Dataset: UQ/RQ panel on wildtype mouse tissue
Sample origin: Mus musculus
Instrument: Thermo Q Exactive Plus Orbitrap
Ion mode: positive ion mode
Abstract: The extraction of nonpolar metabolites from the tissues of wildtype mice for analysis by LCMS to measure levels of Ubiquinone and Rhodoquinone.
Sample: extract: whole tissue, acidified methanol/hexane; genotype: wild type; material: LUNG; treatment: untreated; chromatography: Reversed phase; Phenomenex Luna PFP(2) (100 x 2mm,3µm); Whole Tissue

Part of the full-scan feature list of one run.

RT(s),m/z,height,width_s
256,797.541,5.1e4,18
256,688.388,3.9e4,22
256,627.385,2.8e4,8
256,604.448,2.8e4,12
256,802.491,2.6e4,7
256,928.726,6.8e4,17
256,801.622,6.7e4,13
256,737.476,6.6e4,20
256,953.713,6.4e4,5
256,707.466,6.4e4,13
256,753.481,6.4e4,3
256,837.567,6.3e4,20
256,603.967,5.7e4,14
256,968.643,5.5e4,12
256,906.668,5.3e4,7
256,723.461,5.3e4,13
256,877.577,5.2e4,20
256,950.683,5.2e4,6
256,995.682,5.2e4,18
256,957.726,4.9e4,12
256,659.533,4.8e4,13
256,645.449,4.7e4,9
256,618.619,4.7e4,24
256,943.733,4.6e4,9
256,800.574,4.6e4,22
256,751.478,4.5e4,6
256,640.343,4.4e4,20
256,830.625,4.3e4,8
256,965.641,4.2e4,4
256,853.578,4.1e4,7
256,840.554,3.7e4,15
256,630.503,3.7e4,12
256,916.677,3.6e4,7
256,828.618,3.5e4,6
256,600.353,3.4e4,2
256,872.748,3.4e4,9
256,767.501,3.3e4,18
256,881.298,3.2e4,7
256,606.412,3.1e4,10
256,874.779,3.1e4,24
